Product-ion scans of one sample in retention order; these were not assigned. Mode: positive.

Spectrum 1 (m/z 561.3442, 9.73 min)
559.385:100 559.517:27 515.305:8 310.307:7 121.107:7 124.087:7 282.279:7 552.278:6 177.116:6 186.101:6 516.302:6 106.966:5 457.242:4 226.952:4 558.443:4 551.681:4 375.097:4 473.270:4

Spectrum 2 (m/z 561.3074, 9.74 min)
559.384:100 157.127:12 559.506:12 515.333:9 457.286:8 171.138:8 282.276:7 559.126:7 397.228:5 177.131:5 559.614:5 326.881:5 558.414:5 279.223:4 302.904:4 473.274:4 551.595:4 516.323:4

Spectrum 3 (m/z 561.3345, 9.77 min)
561.327:100 559.383:43 559.512:9 458.282:5 515.304:5 358.755:4 457.284:4 459.459:4 199.114:3 209.080:3 559.311:3 559.464:3 124.086:3 282.289:3 469.247:3 516.384:3 310.305:3 281.267:3

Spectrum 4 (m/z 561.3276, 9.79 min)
561.324:100 559.383:74 282.276:9 559.494:9 515.326:8 310.306:6 547.333:6 152.079:5 516.346:5 523.560:5 531.386:5 559.455:4 311.309:4 414.226:4 559.806:4 167.069:4 526.902:4 428.261:4

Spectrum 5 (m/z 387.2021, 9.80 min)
387.197:100 385.267:35 341.202:13 225.042:7 295.149:7 89.056:7 316.978:7 225.105:6 241.110:6 338.331:6 385.183:5

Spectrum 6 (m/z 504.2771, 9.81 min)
458.282:100 457.269:92 311.285:76 412.278:71 502.528:67 502.409:65 254.281:61 385.939:55 502.342:55 265.161:51 399.240:47 433.144:47 501.295:39 333.140:37 501.474:33 501.336:31

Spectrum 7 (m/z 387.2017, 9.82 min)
387.200:100 385.252:34 341.191:18 385.297:13 220.066:10 342.197:8 87.046:7 216.922:5 225.122:5

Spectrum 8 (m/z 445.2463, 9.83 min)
445.243:100 443.336:15 399.233:15 443.292:6 187.035:5 342.148:3

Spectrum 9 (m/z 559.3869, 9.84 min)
515.318:100 557.378:47 261.159:32 90.975:31 142.165:31 198.887:30 549.446:30 492.807:29 179.128:28 121.103:27 488.481:27 557.414:24 87.043:22 203.131:22 402.955:22 431.095:22 542.491:21 543.485:21

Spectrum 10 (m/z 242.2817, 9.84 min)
242.284:100 85.102:11 173.208:5 171.077:3 132.968:2 154.119:2

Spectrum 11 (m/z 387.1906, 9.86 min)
385.254:100 341.202:29 283.190:14 295.225:14 222.975:13 229.001:11 342.187:11 274.173:10 343.029:8 249.196:7

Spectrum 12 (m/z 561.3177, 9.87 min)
559.386:100 561.324:73 559.521:28 310.317:11 559.319:10 515.313:7 558.476:6 163.055:6 536.359:6 93.069:5 146.105:5 273.109:5 302.206:5 282.272:5 378.328:5 515.998:4 233.112:4 316.977:4

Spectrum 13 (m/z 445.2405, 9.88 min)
445.244:100 443.340:22 443.302:17 400.236:7 208.035:7 399.228:6 427.211:4 443.376:4 285.132:4 301.104:4 353.226:4

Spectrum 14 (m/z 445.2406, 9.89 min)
445.241:100 443.332:13 399.234:6 387.237:4 441.000:4 443.283:4

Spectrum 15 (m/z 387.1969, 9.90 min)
387.202:100 341.188:18 385.257:11 385.289:8 319.040:7 173.100:5 204.086:5 319.296:4 326.286:4 199.163:4 371.240:3

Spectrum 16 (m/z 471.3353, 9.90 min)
471.328:100 117.096:9 423.348:8 123.026:7 343.231:7 119.087:7 185.139:7 406.337:7 215.125:7 258.268:6 463.023:6 344.230:5 411.066:5

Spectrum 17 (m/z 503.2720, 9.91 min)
457.279:100 443.001:74 150.920:63 311.177:61 501.343:59 399.225:48 458.279:48 204.044:41 259.092:41 501.394:41 501.003:39 459.285:35 389.252:31 432.968:30 436.757:30

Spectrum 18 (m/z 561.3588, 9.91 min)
559.382:100 515.321:16 559.533:10 491.440:8 538.898:7 559.853:7 558.375:6 559.154:6 511.439:5 529.176:5 251.138:5 145.108:4 282.279:4 386.983:4 417.244:4 310.310:4 398.005:4 198.862:3

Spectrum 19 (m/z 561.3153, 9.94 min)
559.388:100 559.510:24 177.117:8 365.346:8 559.272:8 126.047:7 457.285:6 516.321:6 529.811:6 426.991:5 310.323:5 460.206:5 282.276:5 387.172:5 515.322:5 189.083:4 445.241:4

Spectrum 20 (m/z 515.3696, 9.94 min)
256.268:100 137.004:84 512.452:78 513.525:67 285.270:61 512.488:61 513.454:61 239.123:57 384.987:55 421.921:53 498.655:51 381.086:49 81.070:47 312.313:47 115.112:43 344.973:41 252.263:39 429.274:39

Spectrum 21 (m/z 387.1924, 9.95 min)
385.257:100 283.149:27 186.998:26 338.327:25 340.212:25 223.070:23 295.187:20

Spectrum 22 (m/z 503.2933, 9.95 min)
457.274:100 501.334:43 437.191:40 121.029:31 320.980:26 348.926:26 500.375:26 435.251:21 501.672:20 378.947:19 452.950:18 353.233:17 336.984:16 487.504:15 496.876:14 501.506:14 228.090:14

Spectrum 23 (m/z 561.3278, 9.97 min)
561.324:100 559.385:93 559.514:25 457.280:17 516.325:9 124.087:7 248.132:6 125.072:6 298.749:6 545.661:6 309.328:6 184.890:5 517.286:5 558.817:5 435.464:5 399.229:4 502.334:4 242.194:4

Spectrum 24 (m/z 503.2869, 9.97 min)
503.282:100 399.243:14 457.279:9 324.673:9 168.073:8 501.191:8 341.187:7 369.222:7 243.124:7 292.195:7 501.335:7 339.273:7 340.227:7 251.136:7 354.230:7 476.297:7 418.945:6 473.201:6

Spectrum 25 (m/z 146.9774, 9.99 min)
123.964:100 133.958:16 123.917:8 124.043:6

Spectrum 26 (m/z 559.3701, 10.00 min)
87.045:100 495.341:72 209.128:62 457.283:54 416.238:47 557.371:47 293.123:35 503.259:35 557.265:35 302.271:32 323.163:32 557.421:32 145.091:31 422.173:31 428.274:31 556.359:31 556.451:31 311.289:28

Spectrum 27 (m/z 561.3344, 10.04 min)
559.383:100 561.330:54 559.509:28 310.306:17 515.319:14 457.272:6 87.043:5 516.329:5 237.106:5 411.294:5 479.323:5 283.352:4 280.266:4 309.342:4 425.071:4 479.276:4 558.479:4 558.394:4

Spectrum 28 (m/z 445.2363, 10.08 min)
445.242:100 443.300:17 399.241:11 261.146:11 266.213:6 217.100:6 272.994:6 442.313:6 171.108:5 301.173:5 148.988:4 403.189:4 158.954:3 400.211:3

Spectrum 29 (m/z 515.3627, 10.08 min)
515.357:100 513.353:7 513.410:6 467.358:6 184.899:5 256.260:5 469.311:5 513.513:5 274.280:5 283.224:5 166.096:4 312.299:4 472.963:4 512.414:4 470.347:4 469.157:4 512.387:3 512.507:3

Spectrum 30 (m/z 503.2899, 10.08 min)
457.274:100 501.375:67 500.362:66 501.312:58 227.091:35 437.174:34 186.890:32 441.331:30 464.136:30 501.763:28 444.975:27 336.990:26 501.429:25 411.278:24 485.409:24 415.227:23 458.272:23 354.072:22

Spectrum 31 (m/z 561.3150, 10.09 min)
561.323:100 559.381:98 559.519:33 558.588:9 282.281:9 558.472:7 544.282:7 473.271:7 437.304:6 184.886:6 457.279:5 310.306:5 343.218:5 259.090:5 411.270:4 469.276:4 491.042:4 520.257:4

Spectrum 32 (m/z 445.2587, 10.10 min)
399.233:100 443.303:80 417.896:45 364.966:39 443.348:29 314.971:28 431.120:27 341.186:22 442.174:19

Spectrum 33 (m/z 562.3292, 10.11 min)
559.383:100 562.334:45 560.394:43 515.315:36 310.308:30 559.516:24 309.334:15 560.517:15 560.348:15 559.676:10 89.048:8 353.228:8 513.327:8 516.325:7 558.407:7 150.980:6 282.269:6 386.951:6

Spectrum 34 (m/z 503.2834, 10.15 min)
503.286:100 501.307:17 457.277:11 240.961:7 283.119:7 500.303:6 209.079:6 353.225:6 501.260:5 363.929:5 417.716:4 262.263:4 457.224:4 354.997:4 369.230:4 305.321:4 500.342:4 402.253:3

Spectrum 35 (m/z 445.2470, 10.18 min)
443.305:100 399.230:60 443.274:58 283.125:35 306.090:35 208.934:30 236.059:24 400.238:21

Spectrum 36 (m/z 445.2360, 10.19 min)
445.237:100 443.338:20 399.236:18 443.307:10 400.217:6 407.759:6 191.128:5 428.992:5 167.063:5 356.019:4 443.049:4 342.194:3 90.979:3

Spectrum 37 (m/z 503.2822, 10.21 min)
503.282:100 501.329:13 458.534:8 411.270:7 457.263:7 458.284:7 178.103:5 489.302:5 343.164:5 459.242:5 218.049:5 501.373:4 462.991:4 422.955:4 465.126:4

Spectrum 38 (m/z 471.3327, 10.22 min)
471.328:100 468.337:8 327.214:7 147.124:7 334.839:7 469.209:5 190.904:5 228.097:5 468.458:4 221.156:4

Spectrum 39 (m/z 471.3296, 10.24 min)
471.330:100 301.135:8 203.133:7 428.987:7 405.209:6 198.017:6 90.977:5 469.365:5 229.221:5 469.267:5 175.143:4 200.975:4 203.039:4 273.242:4 428.795:4 429.268:4 431.164:4 468.802:4

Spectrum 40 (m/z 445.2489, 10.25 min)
399.234:100 443.296:96 276.725:37 140.048:24 376.216:20 346.031:19 404.966:17 402.001:16 174.013:15 317.205:14 310.177:13 365.771:11

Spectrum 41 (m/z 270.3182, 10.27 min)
229.122:100 168.132:84 232.991:67

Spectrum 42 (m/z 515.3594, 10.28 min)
515.354:100 283.253:10 512.502:9 171.020:8 507.821:6 89.063:6 484.799:6 513.351:5 469.310:5 513.491:5 513.382:5 257.269:4 346.980:4 470.994:4 476.957:4 267.116:4 512.965:4 509.432:3

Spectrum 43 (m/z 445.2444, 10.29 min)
445.243:100 399.237:17 443.296:14 443.336:8 90.976:5 277.102:4 341.190:3 377.096:3 443.214:3 161.080:3 158.965:3 310.996:3

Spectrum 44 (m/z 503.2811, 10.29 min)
503.288:100 458.279:13 457.276:11 500.358:10 501.329:10 501.361:8 81.030:8 400.228:7 438.189:6 398.150:6 320.869:5 428.294:5 459.278:5 460.948:5 433.856:4

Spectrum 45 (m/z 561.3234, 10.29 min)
561.322:100 559.388:69 559.512:26 515.320:12 469.315:9 457.287:8 517.317:8 290.990:7 253.927:6 516.325:6 552.343:5 545.378:5 140.046:4 101.069:4 203.068:4 310.312:4 214.998:4 531.391:4

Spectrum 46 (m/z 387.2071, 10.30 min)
385.256:100 385.291:53 341.206:26 168.082:25 327.134:23 216.976:20 346.999:16 252.875:15 341.136:14 372.239:13 342.189:13 317.203:12 162.994:11

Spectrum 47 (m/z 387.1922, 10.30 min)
385.266:100 341.193:45 385.307:31 385.149:27 256.263:24 222.114:20 319.136:20 339.345:20 348.987:20 304.985:19 385.204:17 336.958:16

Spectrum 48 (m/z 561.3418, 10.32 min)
559.382:100 559.519:22 515.331:10 207.216:7 513.373:6 282.280:5 317.191:5 411.256:5 217.005:4 310.315:4 491.286:4 558.407:4 260.994:4 374.984:3

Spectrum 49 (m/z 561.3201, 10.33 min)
561.325:100 559.376:87 559.525:21 515.317:15 457.276:11 516.309:9 516.249:6 324.109:6 418.427:6 485.323:6 517.333:6 302.167:5 87.059:5 364.084:5 473.302:5 479.342:5 282.278:4 472.352:4

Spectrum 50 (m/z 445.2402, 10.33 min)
445.244:100 443.290:17 443.334:17 399.242:13 226.950:12 400.241:10 357.192:6 387.248:6 443.202:6 344.986:5 399.094:5 88.047:5 334.989:5 442.267:5 379.017:5 443.149:5 442.371:4 425.043:4

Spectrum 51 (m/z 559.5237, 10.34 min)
87.043:100 515.321:43 556.346:35 557.380:25 88.046:23 175.132:20 243.178:19 473.307:18 371.221:17 423.882:17 457.275:16 478.994:16 541.985:16 448.980:15 514.338:15 557.450:14 422.052:14 486.229:14

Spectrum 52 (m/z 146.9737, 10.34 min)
123.964:100 133.964:13 123.930:5

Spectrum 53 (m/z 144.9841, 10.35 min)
121.966:100 144.983:28 131.959:13 123.965:4

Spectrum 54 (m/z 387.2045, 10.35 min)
387.199:100 341.197:23 385.261:19 219.150:9 273.138:8 344.971:7 216.929:7 204.981:6

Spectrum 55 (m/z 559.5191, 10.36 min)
559.523:100 87.045:21 557.541:15 557.440:14 93.068:13 242.941:13 157.120:11 556.447:9 357.241:9 556.408:9 515.332:8 337.807:7 433.243:7 451.022:7 425.144:7 297.342:7 556.313:7 299.123:6

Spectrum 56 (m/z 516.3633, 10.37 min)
479.327:100 513.340:55 449.963:51 273.194:49 85.064:47 124.941:47 514.372:45 351.119:40 469.318:36 513.500:34 514.335:32

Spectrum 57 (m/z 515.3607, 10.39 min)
515.353:100 479.325:6 491.137:5 513.496:5 512.486:5 313.193:5 420.971:4 512.526:4 379.177:3

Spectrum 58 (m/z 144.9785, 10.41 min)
121.966:100 144.982:26 131.961:14

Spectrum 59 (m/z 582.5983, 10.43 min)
282.279:100 537.539:36 538.538:22 580.378:11 475.286:10 159.076:10 284.285:10 299.302:10 539.532:9 570.473:9 337.275:8 432.970:8 580.302:8 310.309:7 158.960:7 539.470:7 303.139:6 80.950:5

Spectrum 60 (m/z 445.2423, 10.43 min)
445.239:100 443.304:22 399.236:21 443.331:17 443.366:14 400.235:12 439.268:10 190.901:9 168.081:8 217.038:8 443.255:7 117.090:6 121.063:6 350.965:5 413.172:5 443.224:5 375.002:5

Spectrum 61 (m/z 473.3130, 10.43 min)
471.331:100 473.314:32 124.086:13 226.951:9 426.054:7 470.468:6 471.261:6 455.348:5 143.077:4

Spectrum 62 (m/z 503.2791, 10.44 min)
503.285:100 457.276:13 501.343:12 411.290:9 501.391:8 399.214:7 500.994:7 168.074:7 437.232:7 437.208:6 363.832:6 421.220:6 171.141:6 293.918:6 443.355:6 219.070:5 500.471:5 413.137:5

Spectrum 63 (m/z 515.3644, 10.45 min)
469.316:100 379.230:76 102.065:60 513.340:60 497.399:58 457.338:56 336.269:53 445.119:51 512.464:51 512.404:47 395.068:42 423.211:42 383.115:40 512.520:38 445.229:36 447.033:36 512.257:36

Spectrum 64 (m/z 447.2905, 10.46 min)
445.236:100 399.232:12 155.068:8 85.031:7 445.314:6 286.996:6 183.066:5 245.105:5 353.223:5 300.144:5 331.179:5 341.191:5 400.239:4 249.184:4 401.233:3

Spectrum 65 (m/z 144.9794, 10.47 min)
121.966:100 144.980:41 131.961:22

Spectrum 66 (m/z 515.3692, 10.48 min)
327.211:100 513.501:77 470.283:65 476.993:65 469.326:63 256.262:56 458.358:52 513.249:52 395.199:46 324.719:42 469.259:42 474.988:42 477.062:40 488.318:40 512.513:38 513.381:38 472.976:35

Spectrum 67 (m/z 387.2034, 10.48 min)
387.199:100 341.190:34 385.258:19 89.060:10 283.154:6

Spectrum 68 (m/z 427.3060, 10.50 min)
427.303:100 321.202:8 258.892:5 425.226:5 424.489:4 425.356:4 336.331:4

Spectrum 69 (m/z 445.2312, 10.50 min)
443.297:100 399.236:56 400.242:45 128.055:30 403.119:28 341.180:25 295.189:25 443.201:25 276.950:23 218.083:21 238.908:21 379.254:20 258.887:18 442.971:16

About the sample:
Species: Homo sapiens
Instrument: maXis
Study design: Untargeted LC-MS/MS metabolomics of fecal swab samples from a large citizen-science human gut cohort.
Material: feces
Clinical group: healthy
Extract: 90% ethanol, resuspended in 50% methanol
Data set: AmericanGut3K dataset
MassIVE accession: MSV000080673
